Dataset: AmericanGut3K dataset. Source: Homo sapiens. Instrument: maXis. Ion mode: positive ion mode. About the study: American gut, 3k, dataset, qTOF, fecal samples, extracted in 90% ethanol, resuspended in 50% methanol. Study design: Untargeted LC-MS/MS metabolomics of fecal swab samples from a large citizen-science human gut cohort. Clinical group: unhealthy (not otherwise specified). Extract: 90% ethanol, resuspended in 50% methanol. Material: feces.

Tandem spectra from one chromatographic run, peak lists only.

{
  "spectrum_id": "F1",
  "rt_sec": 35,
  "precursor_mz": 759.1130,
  "MZ": [121.0631, 138.0903, 139.0925, 393.9735, 540.0072, 622.0273, 623.0297],
  "intensity": [26, 38, 5, 4, 6, 100, 12]
}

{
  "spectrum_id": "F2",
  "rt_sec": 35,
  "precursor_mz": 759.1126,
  "MZ": [121.0637, 138.0907, 540.0025, 622.0291, 623.0323],
  "intensity": [20, 39, 4, 100, 11]
}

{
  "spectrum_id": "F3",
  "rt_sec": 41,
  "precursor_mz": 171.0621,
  "MZ": [84.9589, 102.9731, 110.9784, 124.1118, 127.0055, 143.0014, 146.9587, 161.0390, 166.1284, 171.0635],
  "intensity": [11, 10, 6, 9, 7, 6, 7, 6, 8, 100]
}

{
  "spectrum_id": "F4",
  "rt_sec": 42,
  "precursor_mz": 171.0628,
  "MZ": [84.9604, 115.0297, 128.0654, 138.9666, 152.9562, 152.9822, 154.9772, 155.1517, 161.0441, 171.0602],
  "intensity": [10, 4, 4, 4, 5, 9, 5, 4, 5, 100]
}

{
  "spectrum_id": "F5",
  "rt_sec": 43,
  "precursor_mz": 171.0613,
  "MZ": [84.9595, 86.0947, 125.9865, 135.0236, 140.0727, 143.9978, 147.0364, 150.0677, 171.0632],
  "intensity": [10, 8, 10, 6, 4, 10, 9, 6, 100]
}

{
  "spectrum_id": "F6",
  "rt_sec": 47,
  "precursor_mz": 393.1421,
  "MZ": [98.9749, 116.9854, 134.9948, 175.0235, 217.0375, 233.0703, 235.0470, 275.0812, 293.0899, 393.1469],
  "intensity": [13, 28, 22, 15, 25, 13, 68, 17, 100, 14]
}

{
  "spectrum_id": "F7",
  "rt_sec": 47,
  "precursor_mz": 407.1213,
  "MZ": [132.9565, 170.9966, 189.0115, 207.0157, 232.0024, 233.0087, 289.0602, 290.0606, 291.0537, 307.0675],
  "intensity": [23, 29, 39, 60, 24, 43, 100, 22, 20, 23]
}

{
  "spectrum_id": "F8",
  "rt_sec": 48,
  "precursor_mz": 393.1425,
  "MZ": [98.9745, 116.9844, 134.9951, 175.0242, 217.0381, 235.0475, 253.0599, 275.0771, 293.0889, 311.0983],
  "intensity": [42, 26, 20, 15, 23, 81, 14, 24, 100, 15]
}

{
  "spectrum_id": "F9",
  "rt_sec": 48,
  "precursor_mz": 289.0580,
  "MZ": [125.9977, 131.9478, 152.9852, 170.9969, 189.0016, 207.0173, 225.0280, 226.1214, 232.0038, 272.1986],
  "intensity": [10, 12, 20, 34, 67, 100, 19, 10, 17, 14]
}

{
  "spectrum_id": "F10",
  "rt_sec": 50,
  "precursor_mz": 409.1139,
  "MZ": [132.9568, 170.9943, 189.0169, 207.0186, 232.0025, 233.0069, 289.0582, 290.0467, 291.0517, 307.0693],
  "intensity": [40, 28, 43, 28, 23, 100, 80, 26, 25, 33]
}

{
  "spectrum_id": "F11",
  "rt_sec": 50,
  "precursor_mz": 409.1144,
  "MZ": [132.9583, 150.9679, 189.0162, 214.9998, 232.0007, 233.0103, 289.0569, 290.0444, 291.0513, 307.0715],
  "intensity": [19, 27, 24, 16, 40, 100, 38, 34, 36, 16]
}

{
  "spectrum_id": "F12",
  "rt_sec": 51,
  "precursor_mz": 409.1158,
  "MZ": [148.9882, 150.9658, 170.9954, 171.0107, 189.0197, 190.9986, 232.0025, 233.0090, 290.0389, 291.0499],
  "intensity": [17, 27, 15, 21, 44, 17, 56, 100, 22, 24]
}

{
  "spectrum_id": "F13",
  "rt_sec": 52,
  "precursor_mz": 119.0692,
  "MZ": [101.0583],
  "intensity": [100]
}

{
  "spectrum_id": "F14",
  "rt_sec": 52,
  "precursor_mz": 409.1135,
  "MZ": [132.9554, 150.9689, 171.0121, 189.0206, 215.0002, 232.0016, 233.0083, 251.0182, 290.0416, 291.0491],
  "intensity": [19, 31, 18, 40, 19, 36, 100, 22, 16, 18]
}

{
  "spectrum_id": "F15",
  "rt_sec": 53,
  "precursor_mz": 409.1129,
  "MZ": [150.9671, 189.0202, 208.0032, 214.9965, 232.0036, 233.0091, 234.0102, 289.0573, 290.0412, 291.0518],
  "intensity": [19, 41, 22, 26, 39, 100, 21, 22, 37, 31]
}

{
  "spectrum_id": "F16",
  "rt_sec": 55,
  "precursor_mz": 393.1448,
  "MZ": [98.9755, 116.9847, 134.9972, 175.0273, 217.0378, 235.0483, 253.0604, 275.0793, 293.0909, 311.0930],
  "intensity": [24, 30, 17, 23, 29, 100, 20, 23, 95, 15]
}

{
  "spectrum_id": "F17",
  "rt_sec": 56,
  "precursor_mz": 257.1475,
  "MZ": [106.0266, 141.0522, 147.0475, 156.0548, 157.0167, 175.0295, 193.0382, 239.1451, 240.1228, 257.1501],
  "intensity": [28, 50, 89, 45, 16, 14, 15, 18, 23, 100]
}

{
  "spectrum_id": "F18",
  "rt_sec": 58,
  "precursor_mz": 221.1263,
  "MZ": [84.0842, 102.9701, 103.0472, 122.0583, 138.9895, 149.0352, 151.0836, 162.1131, 190.1182, 221.1297],
  "intensity": [9, 17, 10, 11, 13, 11, 10, 9, 17, 100]
}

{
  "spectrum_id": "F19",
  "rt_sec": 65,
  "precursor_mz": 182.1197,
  "MZ": [84.0788, 85.0627, 97.9684, 113.9631, 141.9541, 159.9702, 163.0860, 164.0937, 168.9991, 182.1159],
  "intensity": [6, 6, 11, 7, 12, 12, 100, 7, 6, 52]
}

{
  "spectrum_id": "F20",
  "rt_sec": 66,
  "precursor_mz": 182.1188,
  "MZ": [95.9767, 97.9640, 105.0416, 115.9772, 141.9604, 159.9659, 160.0803, 163.0839, 164.0875, 165.0597],
  "intensity": [8, 14, 10, 13, 21, 23, 10, 100, 18, 15]
}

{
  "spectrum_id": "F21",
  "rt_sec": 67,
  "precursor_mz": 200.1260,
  "MZ": [85.0645, 176.0106, 182.1165, 183.1197, 184.1305],
  "intensity": [12, 4, 100, 5, 6]
}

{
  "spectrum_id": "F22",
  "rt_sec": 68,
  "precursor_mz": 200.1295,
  "MZ": [101.0795, 112.0720, 140.0659, 158.9588, 182.1160, 183.1208, 184.1365, 200.1285],
  "intensity": [4, 6, 6, 6, 100, 7, 4, 29]
}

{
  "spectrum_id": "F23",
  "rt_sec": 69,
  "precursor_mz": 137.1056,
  "MZ": [85.0658, 113.0044, 121.0627, 126.0465, 137.1057],
  "intensity": [6, 5, 13, 10, 100]
}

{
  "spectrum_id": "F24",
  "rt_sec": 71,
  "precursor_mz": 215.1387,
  "MZ": [116.0527, 116.0707, 121.0825, 161.1109, 180.0009, 193.0393, 197.0372, 197.0927, 201.1228, 215.1406],
  "intensity": [11, 74, 14, 13, 11, 13, 15, 19, 13, 100]
}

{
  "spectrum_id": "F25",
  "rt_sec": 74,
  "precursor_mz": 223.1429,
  "MZ": [132.0440, 135.0449, 148.0785, 151.1210, 160.1098, 176.0717, 177.0761, 206.1179, 213.1564, 223.1415],
  "intensity": [11, 12, 15, 21, 22, 21, 10, 33, 10, 100]
}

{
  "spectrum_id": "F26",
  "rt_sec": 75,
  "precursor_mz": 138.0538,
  "MZ": [94.0623, 96.0410, 114.9710, 115.9686, 116.0377, 121.0665, 126.9725, 138.0551],
  "intensity": [9, 7, 6, 8, 17, 11, 7, 100]
}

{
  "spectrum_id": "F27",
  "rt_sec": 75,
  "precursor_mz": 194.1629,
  "MZ": [107.0510, 113.9366, 121.0670, 135.0432, 151.1215, 175.0602, 175.1116, 176.0313, 177.1013, 194.1622],
  "intensity": [12, 15, 10, 13, 11, 10, 16, 12, 8, 100]
}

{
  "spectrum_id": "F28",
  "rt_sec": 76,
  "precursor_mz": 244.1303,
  "MZ": [114.0651, 115.0715, 151.1182, 162.1155, 168.1012, 169.1104, 183.1714, 197.1290, 203.0383, 244.1324],
  "intensity": [100, 8, 11, 8, 17, 14, 7, 19, 7, 37]
}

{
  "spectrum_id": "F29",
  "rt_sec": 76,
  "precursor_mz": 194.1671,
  "MZ": [84.0768, 89.0587, 114.0884, 135.0916, 149.1047, 179.1430, 184.0957, 185.1280, 190.1016, 194.1635],
  "intensity": [15, 16, 14, 26, 26, 17, 21, 21, 18, 100]
}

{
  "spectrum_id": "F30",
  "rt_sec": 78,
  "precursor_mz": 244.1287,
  "MZ": [114.0659, 115.0707, 164.1057, 168.1011, 170.1145, 197.1257, 211.0485, 221.0311, 226.1003, 244.1267],
  "intensity": [100, 7, 6, 19, 7, 12, 6, 20, 6, 51]
}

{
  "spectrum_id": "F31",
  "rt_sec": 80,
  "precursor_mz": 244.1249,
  "MZ": [114.0658, 154.0833, 164.1036, 168.0984, 180.1039, 182.1147, 197.1294, 221.0424, 226.1037, 244.1238],
  "intensity": [100, 6, 13, 28, 10, 11, 9, 6, 23, 37]
}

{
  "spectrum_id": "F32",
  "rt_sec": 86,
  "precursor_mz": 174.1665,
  "MZ": [87.0416, 99.0932, 128.0894, 150.0118, 152.9508, 156.1387, 157.1410, 169.9539, 174.1664],
  "intensity": [5, 8, 5, 7, 6, 100, 16, 5, 48]
}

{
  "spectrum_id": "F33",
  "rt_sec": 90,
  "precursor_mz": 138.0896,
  "MZ": [102.9490, 116.0938, 121.0620, 122.0948, 126.0496, 138.0918],
  "intensity": [8, 11, 18, 15, 16, 100]
}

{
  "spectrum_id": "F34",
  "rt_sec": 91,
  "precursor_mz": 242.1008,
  "MZ": [114.0564, 135.0820, 153.0687, 164.1072, 182.1151, 185.0801, 208.0950, 218.1334, 226.1049, 242.1006],
  "intensity": [12, 7, 8, 6, 10, 5, 14, 5, 20, 100]
}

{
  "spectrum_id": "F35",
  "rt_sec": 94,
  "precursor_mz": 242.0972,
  "MZ": [96.0456, 140.0722, 164.1093, 175.0543, 208.1002, 224.0722, 225.1292, 226.1034, 227.1013, 242.1000],
  "intensity": [7, 5, 6, 6, 6, 6, 6, 9, 6, 100]
}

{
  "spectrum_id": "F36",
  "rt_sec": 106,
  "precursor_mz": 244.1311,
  "MZ": [114.0643, 132.0997, 171.0522, 173.0668, 197.1297, 199.1760, 201.1010, 216.1218, 227.0784, 244.1306],
  "intensity": [77, 14, 11, 19, 10, 11, 31, 20, 100, 91]
}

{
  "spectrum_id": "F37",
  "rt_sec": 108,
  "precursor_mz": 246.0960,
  "MZ": [114.0678, 114.0919, 115.0641, 195.0031, 199.0839, 201.1037, 222.9913, 227.0820, 228.0861, 246.0934],
  "intensity": [13, 7, 13, 7, 30, 31, 7, 73, 11, 100]
}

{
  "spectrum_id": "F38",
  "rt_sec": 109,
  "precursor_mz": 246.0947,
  "MZ": [115.0681, 116.0709, 140.1388, 171.0557, 173.0695, 199.0865, 201.1020, 227.0803, 228.0806, 246.0952],
  "intensity": [10, 6, 5, 10, 7, 25, 18, 85, 10, 100]
}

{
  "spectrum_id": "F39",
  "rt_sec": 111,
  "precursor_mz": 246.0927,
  "MZ": [104.0507, 116.0734, 171.0541, 173.0696, 199.0861, 199.1772, 201.1014, 227.0800, 228.0815, 246.0944],
  "intensity": [9, 8, 13, 22, 17, 14, 8, 100, 15, 58]
}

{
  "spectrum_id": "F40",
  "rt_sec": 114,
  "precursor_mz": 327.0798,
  "MZ": [124.0730, 125.0018, 135.1131, 175.0332, 210.0309, 219.0088, 265.1118, 321.1125, 323.1051, 325.2042],
  "intensity": [18, 17, 18, 100, 20, 15, 21, 24, 15, 15]
}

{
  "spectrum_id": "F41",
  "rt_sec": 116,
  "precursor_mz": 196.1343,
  "MZ": [84.0794, 98.0929, 114.0745, 136.0743, 142.0996, 151.0863, 169.1385, 170.0877, 177.0963, 196.1327],
  "intensity": [6, 19, 7, 7, 8, 6, 8, 9, 14, 100]
}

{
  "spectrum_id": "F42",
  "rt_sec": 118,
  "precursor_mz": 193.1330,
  "MZ": [81.9427, 105.0317, 135.0457, 150.9915, 166.1622, 175.0896, 176.1041, 180.0944, 183.1136, 193.1346],
  "intensity": [9, 37, 19, 8, 9, 10, 69, 9, 9, 100]
}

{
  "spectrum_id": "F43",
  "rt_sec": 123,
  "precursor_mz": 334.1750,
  "MZ": [122.0586, 150.0577, 176.1066, 193.1338, 203.1178, 204.1024, 221.1281, 222.1311, 273.1897, 332.1689],
  "intensity": [11, 7, 19, 28, 7, 17, 100, 34, 6, 6]
}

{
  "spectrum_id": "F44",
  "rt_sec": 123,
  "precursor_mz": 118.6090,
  "MZ": [84.0484, 89.9382],
  "intensity": [86, 100]
}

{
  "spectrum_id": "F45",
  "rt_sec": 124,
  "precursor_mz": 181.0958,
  "MZ": [91.0554, 105.0016, 121.0631, 122.0386, 152.9767, 159.9663, 163.1196, 174.9323, 178.0483, 181.0969],
  "intensity": [5, 5, 100, 5, 5, 7, 8, 5, 6, 57]
}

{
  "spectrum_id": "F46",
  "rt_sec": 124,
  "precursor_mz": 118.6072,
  "MZ": [76.9330, 91.0553, 95.9432, 100.0741],
  "intensity": [75, 75, 91, 100]
}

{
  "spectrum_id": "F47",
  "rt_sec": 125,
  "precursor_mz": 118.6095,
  "MZ": [74.9076, 109.0526],
  "intensity": [55, 100]
}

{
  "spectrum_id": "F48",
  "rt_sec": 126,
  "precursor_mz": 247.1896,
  "MZ": [175.1163, 176.9996, 183.1054, 189.1418, 195.1388, 202.0599, 216.8689, 226.1492, 231.1191, 247.1923],
  "intensity": [14, 12, 11, 16, 13, 11, 10, 10, 11, 100]
}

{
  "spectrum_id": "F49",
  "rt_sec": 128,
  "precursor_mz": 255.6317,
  "MZ": [116.0677, 136.0842, 176.1039, 193.1431, 211.1533, 212.1390, 218.0982, 232.0416, 239.1472, 244.0788],
  "intensity": [76, 52, 83, 52, 100, 46, 83, 48, 93, 46]
}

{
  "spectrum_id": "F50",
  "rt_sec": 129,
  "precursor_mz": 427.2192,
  "MZ": [96.0476, 150.0150, 153.0847, 164.0348, 190.0997, 219.1126, 221.1294, 255.0656, 310.1301, 427.2200],
  "intensity": [16, 11, 12, 11, 11, 12, 13, 12, 23, 100]
}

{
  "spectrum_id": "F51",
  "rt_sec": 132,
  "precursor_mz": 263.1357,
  "MZ": [261.1309, 263.1324],
  "intensity": [100, 33]
}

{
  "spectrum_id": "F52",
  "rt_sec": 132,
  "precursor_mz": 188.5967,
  "MZ": [122.0792, 135.0861, 136.0922, 144.0467, 144.0710, 145.1128, 153.0502, 171.0772, 172.1065, 180.0819],
  "intensity": [15, 18, 88, 32, 18, 15, 15, 100, 16, 37]
}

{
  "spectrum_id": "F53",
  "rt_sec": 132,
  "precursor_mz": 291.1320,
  "MZ": [127.0868, 128.0932, 200.1245, 245.1294, 257.1294, 265.0921, 275.1351, 289.0868, 289.2217, 291.1354],
  "intensity": [17, 10, 5, 55, 4, 5, 5, 16, 5, 100]
}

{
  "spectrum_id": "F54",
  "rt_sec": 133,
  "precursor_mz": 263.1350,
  "MZ": [166.0813, 261.1299, 263.1345],
  "intensity": [5, 100, 43]
}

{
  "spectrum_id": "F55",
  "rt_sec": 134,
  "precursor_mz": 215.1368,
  "MZ": [104.0528, 114.0481, 124.1113, 146.0751, 162.0125, 197.0894, 197.1383, 208.1004, 212.9495, 215.1373],
  "intensity": [7, 7, 31, 7, 7, 7, 7, 8, 10, 100]
}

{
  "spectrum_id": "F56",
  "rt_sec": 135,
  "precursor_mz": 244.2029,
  "MZ": [110.0972, 114.0529, 131.1183, 170.1169, 197.0421, 215.0546, 225.1007, 226.0697, 226.1100, 244.2003],
  "intensity": [12, 14, 41, 13, 16, 12, 27, 14, 17, 100]
}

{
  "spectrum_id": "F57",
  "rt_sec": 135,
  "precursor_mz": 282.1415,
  "MZ": [86.0928, 120.0832, 125.0582, 164.0963, 222.1264, 230.1471, 237.1111, 239.1008, 265.1584, 267.1515],
  "intensity": [51, 54, 41, 45, 100, 40, 42, 41, 45, 52]
}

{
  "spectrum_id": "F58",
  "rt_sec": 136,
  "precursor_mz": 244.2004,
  "MZ": [79.0201, 86.0951, 89.0910, 114.0572, 115.0459, 131.1161, 132.1211, 203.0327, 229.0994, 244.2013],
  "intensity": [5, 10, 7, 10, 6, 100, 5, 7, 17, 80]
}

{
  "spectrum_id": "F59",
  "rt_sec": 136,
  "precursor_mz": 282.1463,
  "MZ": [89.0577, 191.0196, 197.0918, 208.1378, 209.0894, 238.1482, 248.0216, 258.0902, 266.1182, 282.1497],
  "intensity": [9, 9, 11, 8, 9, 8, 8, 8, 11, 100]
}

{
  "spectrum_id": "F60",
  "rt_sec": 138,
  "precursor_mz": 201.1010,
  "MZ": [114.0883, 119.0461, 128.1054, 131.1153, 147.0603, 158.9626, 173.0680, 176.9757, 199.0298, 201.1025],
  "intensity": [6, 5, 3, 3, 3, 4, 5, 5, 4, 100]
}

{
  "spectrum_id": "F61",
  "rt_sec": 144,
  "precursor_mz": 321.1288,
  "MZ": [85.0741, 145.0651, 203.0873, 261.1322, 301.1490, 302.1203, 313.6588, 319.1361, 319.1733, 321.1302],
  "intensity": [10, 7, 7, 6, 7, 6, 12, 100, 26, 79]
}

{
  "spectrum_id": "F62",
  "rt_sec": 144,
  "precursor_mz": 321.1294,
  "MZ": [261.1301, 319.1355, 321.1326],
  "intensity": [11, 100, 21]
}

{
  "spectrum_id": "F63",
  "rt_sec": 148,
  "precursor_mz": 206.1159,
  "MZ": [85.0863, 88.0937, 96.0867, 101.9811, 132.9596, 147.0755, 160.1120, 187.1219, 192.0563, 206.1174],
  "intensity": [5, 5, 7, 6, 6, 6, 18, 10, 5, 100]
}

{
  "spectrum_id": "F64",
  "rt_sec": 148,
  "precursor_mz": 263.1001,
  "MZ": [116.0707, 120.0769, 151.1243, 175.0862, 176.0830, 203.0794, 204.0731, 219.0754, 245.0919, 246.0942],
  "intensity": [43, 54, 15, 34, 13, 26, 13, 22, 100, 41]
}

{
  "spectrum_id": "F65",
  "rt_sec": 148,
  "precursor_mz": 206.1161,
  "MZ": [78.0397, 124.0632, 132.0821, 135.0938, 140.1032, 160.1107, 164.0597, 187.0315, 187.1243, 206.1168],
  "intensity": [4, 4, 5, 4, 4, 6, 4, 4, 7, 100]
}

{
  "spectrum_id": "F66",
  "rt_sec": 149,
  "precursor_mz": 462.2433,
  "MZ": [122.0584, 188.0895, 235.1427, 236.1470, 283.1668, 293.1473, 301.1737, 378.2030, 408.2154, 444.2355],
  "intensity": [34, 100, 37, 20, 55, 23, 18, 98, 39, 29]
}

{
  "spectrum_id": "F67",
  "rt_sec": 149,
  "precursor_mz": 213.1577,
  "MZ": [89.1109, 137.1075, 142.0851, 154.0873, 166.0753, 195.1510, 196.0967, 196.1326, 204.1403, 213.1576],
  "intensity": [10, 6, 6, 28, 5, 12, 8, 78, 6, 100]
}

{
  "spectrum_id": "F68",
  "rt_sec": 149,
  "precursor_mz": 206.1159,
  "MZ": [86.0965, 97.0501, 119.0696, 141.0289, 157.9528, 161.0443, 176.0918, 195.0405, 195.1490, 206.1167],
  "intensity": [2, 3, 2, 3, 2, 3, 3, 3, 2, 100]
}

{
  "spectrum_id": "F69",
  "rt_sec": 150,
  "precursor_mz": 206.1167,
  "MZ": [79.0519, 84.0444, 86.0959, 131.9721, 134.0155, 149.0571, 150.0925, 154.1045, 187.1195, 206.1158],
  "intensity": [6, 4, 8, 5, 5, 5, 6, 6, 6, 100]
}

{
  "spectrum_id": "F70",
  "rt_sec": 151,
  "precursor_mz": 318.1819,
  "MZ": [128.0693, 160.1110, 177.1365, 188.1120, 189.1078, 205.1317, 206.1322, 274.1868, 316.1721, 318.1782],
  "intensity": [8, 29, 25, 7, 5, 100, 13, 9, 13, 21]
}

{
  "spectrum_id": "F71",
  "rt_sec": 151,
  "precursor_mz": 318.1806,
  "MZ": [134.0619, 160.1100, 177.1376, 178.1413, 187.1238, 188.1082, 205.1329, 206.1375, 274.1885, 318.1816],
  "intensity": [4, 32, 37, 5, 13, 12, 100, 13, 9, 8]
}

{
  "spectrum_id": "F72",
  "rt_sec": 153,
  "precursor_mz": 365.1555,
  "MZ": [305.1553, 363.1606, 365.1558],
  "intensity": [4, 66, 100]
}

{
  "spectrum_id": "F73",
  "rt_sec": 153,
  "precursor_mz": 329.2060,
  "MZ": [89.0589, 90.0621, 133.0847, 134.0881, 177.1109, 178.1141, 221.1367, 239.1472, 283.1742, 327.1998],
  "intensity": [100, 5, 99, 11, 38, 6, 7, 5, 7, 99]
}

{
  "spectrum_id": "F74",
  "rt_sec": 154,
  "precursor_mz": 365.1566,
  "MZ": [305.1571, 363.1622, 365.1573],
  "intensity": [11, 100, 21]
}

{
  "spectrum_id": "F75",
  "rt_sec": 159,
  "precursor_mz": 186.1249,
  "MZ": [139.9865, 140.1073, 142.0602, 144.9892, 145.1016, 162.1268, 177.1208, 181.0786, 181.1312, 186.1240],
  "intensity": [5, 11, 4, 4, 5, 4, 9, 4, 5, 100]
}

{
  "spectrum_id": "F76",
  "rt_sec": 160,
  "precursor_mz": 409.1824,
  "MZ": [121.0269, 349.1861, 407.1867, 409.1830],
  "intensity": [4, 9, 91, 100]
}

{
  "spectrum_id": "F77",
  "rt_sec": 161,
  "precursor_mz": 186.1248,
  "MZ": [103.8726, 104.0480, 124.0626, 141.0984, 155.1165, 160.0150, 168.0983, 177.1215, 181.9506, 186.1257],
  "intensity": [3, 3, 3, 3, 3, 3, 3, 5, 4, 100]
}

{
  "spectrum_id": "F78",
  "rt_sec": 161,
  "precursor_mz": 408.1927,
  "MZ": [121.0292, 349.1837, 350.1922, 406.1944, 408.1916],
  "intensity": [4, 45, 7, 2, 100]
}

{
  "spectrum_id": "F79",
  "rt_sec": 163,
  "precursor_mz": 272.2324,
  "MZ": [92.0483, 108.0431, 156.0105, 157.0125, 158.0068, 272.2323],
  "intensity": [13, 15, 100, 7, 5, 20]
}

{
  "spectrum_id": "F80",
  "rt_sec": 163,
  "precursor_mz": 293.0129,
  "MZ": [89.1090, 106.0638, 132.1242, 146.0741, 193.1382, 229.1322, 275.1026, 291.1651, 291.2177, 293.0143],
  "intensity": [11, 17, 8, 14, 13, 10, 11, 12, 13, 100]
}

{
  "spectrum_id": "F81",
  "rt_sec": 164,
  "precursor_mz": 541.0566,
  "MZ": [108.0433, 156.0107, 157.0139, 271.0301, 272.0336, 272.2328, 273.0286],
  "intensity": [5, 47, 5, 100, 17, 23, 10]
}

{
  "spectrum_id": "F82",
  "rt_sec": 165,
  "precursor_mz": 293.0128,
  "MZ": [106.0657, 121.0296, 121.0637, 160.0981, 161.1048, 185.1310, 260.0819, 268.0153, 291.2194, 293.0148],
  "intensity": [12, 15, 77, 24, 21, 12, 13, 16, 14, 100]
}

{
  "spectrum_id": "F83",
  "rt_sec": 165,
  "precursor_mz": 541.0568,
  "MZ": [108.0464, 156.0098, 156.1375, 213.1233, 271.0302, 272.0303, 272.2325, 273.0244, 273.2333, 539.2880],
  "intensity": [6, 43, 7, 6, 100, 13, 49, 11, 18, 6]
}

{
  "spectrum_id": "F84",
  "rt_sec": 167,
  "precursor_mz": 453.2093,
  "MZ": [393.2094, 451.2149, 453.2107],
  "intensity": [13, 100, 90]
}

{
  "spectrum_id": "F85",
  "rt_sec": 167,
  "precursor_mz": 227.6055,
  "MZ": [139.0474, 145.0179, 148.0566, 152.0612, 161.0640, 163.0265, 183.0780, 189.0424, 205.0895, 207.0524],
  "intensity": [8, 18, 8, 12, 53, 39, 49, 19, 100, 41]
}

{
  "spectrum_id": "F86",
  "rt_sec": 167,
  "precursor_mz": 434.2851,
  "MZ": [89.0589, 133.0849, 177.1107, 221.1369, 415.2531, 416.2572, 417.2583, 432.2802],
  "intensity": [35, 39, 22, 6, 100, 22, 6, 32]
}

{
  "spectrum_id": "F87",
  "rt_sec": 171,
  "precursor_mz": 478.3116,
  "MZ": [89.0587, 133.0849, 177.1111, 221.1378, 459.2797, 460.2828, 461.2864, 476.3065],
  "intensity": [31, 38, 22, 6, 100, 23, 5, 53]
}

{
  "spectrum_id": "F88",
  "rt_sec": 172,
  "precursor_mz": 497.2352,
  "MZ": [89.0608, 130.0621, 133.0843, 304.9972, 345.0965, 415.2036, 437.2304, 441.2736, 495.2407, 497.2356],
  "intensity": [1, 1, 1, 1, 1, 1, 1, 1, 10, 100]
}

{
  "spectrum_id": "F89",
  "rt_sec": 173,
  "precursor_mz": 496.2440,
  "MZ": [437.2328, 438.2401, 496.2448],
  "intensity": [54, 4, 100]
}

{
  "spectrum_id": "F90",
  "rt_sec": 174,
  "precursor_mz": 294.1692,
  "MZ": [178.1228, 179.1239, 294.1701],
  "intensity": [100, 11, 48]
}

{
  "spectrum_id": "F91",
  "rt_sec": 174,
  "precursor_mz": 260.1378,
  "MZ": [89.1082, 144.0439, 145.0444, 148.0422, 190.0305, 242.1212, 243.1156, 244.1159, 244.1425, 260.1395],
  "intensity": [6, 100, 13, 4, 4, 6, 13, 5, 6, 61]
}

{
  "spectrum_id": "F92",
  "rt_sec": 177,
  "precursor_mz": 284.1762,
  "MZ": [86.0948, 108.0443, 137.0335, 156.0104, 161.0699, 186.0916, 198.1502, 203.1203, 239.1494, 284.1743],
  "intensity": [5, 5, 4, 3, 3, 7, 4, 3, 3, 100]
}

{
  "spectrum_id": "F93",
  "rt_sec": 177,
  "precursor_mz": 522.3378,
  "MZ": [89.0590, 133.0849, 177.1111, 221.1375, 503.3064, 504.3097, 505.3118, 520.3325, 522.3373],
  "intensity": [30, 35, 20, 7, 100, 22, 5, 95, 6]
}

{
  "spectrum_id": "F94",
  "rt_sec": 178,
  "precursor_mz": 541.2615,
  "MZ": [481.2625, 539.2672, 541.2623],
  "intensity": [10, 100, 72]
}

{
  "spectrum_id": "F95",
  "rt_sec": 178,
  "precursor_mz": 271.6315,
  "MZ": [145.0170, 161.0636, 163.0272, 183.0760, 189.0447, 207.0523, 227.1037, 233.0674, 249.1178, 251.0785],
  "intensity": [18, 18, 25, 35, 23, 28, 38, 32, 100, 46]
}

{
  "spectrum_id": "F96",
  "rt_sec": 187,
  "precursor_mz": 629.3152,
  "MZ": [87.0433, 89.0588, 133.0922, 305.1613, 361.4467, 374.1485, 401.1794, 498.5829, 591.0729, 629.3143],
  "intensity": [1, 2, 1, 1, 1, 1, 1, 1, 1, 100]
}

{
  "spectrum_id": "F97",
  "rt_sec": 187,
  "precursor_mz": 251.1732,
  "MZ": [191.1528, 192.1371, 193.1412, 201.8674, 226.1315, 251.1735],
  "intensity": [4, 81, 14, 4, 5, 100]
}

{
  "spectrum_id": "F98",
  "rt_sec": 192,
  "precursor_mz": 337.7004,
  "MZ": [89.0594, 133.0865, 144.0774, 166.0908, 177.1142, 188.1014, 232.1310, 233.0663, 315.1577, 329.1864],
  "intensity": [99, 80, 60, 100, 35, 94, 33, 29, 49, 51]
}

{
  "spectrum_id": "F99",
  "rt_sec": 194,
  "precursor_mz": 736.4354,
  "MZ": [87.0426, 89.0585, 99.0418, 133.0846, 155.0665, 175.0916, 217.1135, 719.4162, 720.4062, 736.4307],
  "intensity": [12, 20, 9, 26, 11, 13, 10, 13, 17, 100]
}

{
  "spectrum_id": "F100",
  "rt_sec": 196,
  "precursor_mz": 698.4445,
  "MZ": [89.0593, 133.0847, 177.1120, 679.4102, 680.4160, 696.4384, 698.4431],
  "intensity": [29, 26, 11, 27, 8, 100, 10]
}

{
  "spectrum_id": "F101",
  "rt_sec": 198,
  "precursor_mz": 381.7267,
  "MZ": [89.0587, 133.0847, 144.0769, 166.0913, 177.1133, 188.1030, 210.1138, 254.1435, 362.2189, 373.2127],
  "intensity": [100, 63, 25, 35, 22, 34, 19, 15, 11, 32]
}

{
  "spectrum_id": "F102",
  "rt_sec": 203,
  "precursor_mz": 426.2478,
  "MZ": [89.0594, 133.0847, 144.0786, 166.0907, 177.1118, 188.0996, 232.1303, 417.2452, 417.7446, 424.2018],
  "intensity": [100, 72, 24, 29, 23, 59, 18, 18, 22, 24]
}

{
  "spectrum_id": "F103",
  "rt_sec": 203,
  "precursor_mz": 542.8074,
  "MZ": [89.0603, 133.0836, 217.1043, 349.1779, 393.2018, 524.3024, 532.3124, 534.2954, 534.8020, 535.7965],
  "intensity": [67, 97, 23, 26, 31, 47, 31, 100, 27, 24]
}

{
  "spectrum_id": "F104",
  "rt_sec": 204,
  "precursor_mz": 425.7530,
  "MZ": [89.0591, 133.0849, 144.0771, 166.0886, 177.1112, 188.1026, 210.1143, 221.1376, 417.2403, 417.7406],
  "intensity": [100, 91, 28, 53, 50, 43, 26, 24, 55, 27]
}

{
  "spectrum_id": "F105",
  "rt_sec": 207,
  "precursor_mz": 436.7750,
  "MZ": [89.0587, 133.0843, 144.0769, 155.0990, 166.0894, 177.1109, 188.1028, 199.1246, 221.1377, 243.1518],
  "intensity": [100, 83, 17, 25, 22, 53, 18, 21, 31, 15]
}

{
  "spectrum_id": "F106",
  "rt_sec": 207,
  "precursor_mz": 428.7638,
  "MZ": [80.0544, 89.0591, 102.0676, 124.0816, 133.0848, 134.0897, 155.0989, 177.1111, 199.1257, 221.1372],
  "intensity": [11, 90, 10, 18, 100, 10, 27, 45, 16, 12]
}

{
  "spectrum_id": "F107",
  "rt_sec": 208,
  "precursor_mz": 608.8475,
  "MZ": [89.0578, 133.0845, 177.1104, 217.1026, 393.2063, 589.3413, 589.8444, 597.8563, 600.3354, 600.8385],
  "intensity": [46, 60, 19, 16, 22, 19, 15, 16, 100, 58]
}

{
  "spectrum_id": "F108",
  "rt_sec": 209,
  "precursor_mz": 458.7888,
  "MZ": [89.0592, 133.0848, 144.0770, 155.0988, 166.0905, 177.1098, 188.1032, 199.1248, 221.1379, 457.2343],
  "intensity": [91, 100, 18, 19, 20, 53, 20, 20, 20, 32]
}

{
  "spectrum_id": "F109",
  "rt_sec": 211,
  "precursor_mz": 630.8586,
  "MZ": [89.0592, 133.0850, 305.1551, 393.2119, 611.3506, 611.8532, 619.8715, 622.3517, 622.8493, 623.3464],
  "intensity": [61, 51, 17, 13, 18, 21, 26, 100, 38, 19]
}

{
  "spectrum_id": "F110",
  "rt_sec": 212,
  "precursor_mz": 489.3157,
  "MZ": [89.0590, 133.0844, 177.1119, 188.1022, 210.1149, 221.1363, 243.1517, 254.1421, 480.8038, 483.2822],
  "intensity": [90, 100, 75, 34, 34, 22, 24, 26, 34, 44]
}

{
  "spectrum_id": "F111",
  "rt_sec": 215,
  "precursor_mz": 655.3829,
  "MZ": [89.0596, 133.0839, 177.1124, 283.1735, 437.2380, 644.3610, 644.8705, 652.3375, 652.8734, 653.3716],
  "intensity": [100, 63, 41, 25, 22, 30, 26, 29, 25, 26]
}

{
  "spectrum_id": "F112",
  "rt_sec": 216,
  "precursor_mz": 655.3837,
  "MZ": [87.0440, 89.0582, 131.0713, 133.0846, 177.1119, 195.1229, 331.1803, 644.3638, 652.3409, 652.8643],
  "intensity": [18, 72, 15, 100, 42, 17, 23, 28, 24, 16]
}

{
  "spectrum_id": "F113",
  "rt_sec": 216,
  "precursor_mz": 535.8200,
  "MZ": [89.0585, 133.0843, 177.1112, 188.1026, 193.0477, 232.1299, 525.3300, 527.3052, 527.8066, 535.8170],
  "intensity": [100, 96, 52, 24, 28, 39, 29, 73, 58, 71]
}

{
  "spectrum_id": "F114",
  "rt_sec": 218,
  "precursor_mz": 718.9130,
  "MZ": [89.0582, 133.0848, 177.1119, 481.2631, 707.9255, 708.4247, 710.4022, 710.8999, 716.4398, 718.9107],
  "intensity": [67, 92, 23, 23, 67, 42, 76, 44, 36, 100]
}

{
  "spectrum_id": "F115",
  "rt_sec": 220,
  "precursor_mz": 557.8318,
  "MZ": [89.0585, 133.0841, 177.1115, 221.1366, 276.1552, 546.8393, 547.3436, 549.3201, 549.8214, 557.8335],
  "intensity": [100, 91, 50, 22, 17, 30, 23, 52, 29, 97]
}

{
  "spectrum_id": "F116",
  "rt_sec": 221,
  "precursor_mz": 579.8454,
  "MZ": [89.0592, 133.0849, 177.1115, 193.0482, 563.2712, 568.8563, 571.3311, 571.8355, 577.3717, 579.8434],
  "intensity": [71, 95, 48, 82, 45, 35, 75, 43, 27, 100]
}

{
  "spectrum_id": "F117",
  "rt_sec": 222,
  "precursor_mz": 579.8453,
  "MZ": [89.0589, 133.0846, 177.1117, 193.0485, 563.2694, 568.8550, 571.3319, 571.8361, 577.8705, 579.8461],
  "intensity": [54, 65, 34, 55, 30, 19, 56, 29, 19, 100]
}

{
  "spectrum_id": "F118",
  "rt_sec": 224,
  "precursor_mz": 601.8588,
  "MZ": [89.0592, 133.0846, 177.1106, 590.8672, 591.3712, 593.3429, 593.8474, 599.3819, 599.8863, 601.8584],
  "intensity": [48, 54, 39, 23, 17, 48, 23, 22, 19, 100]
}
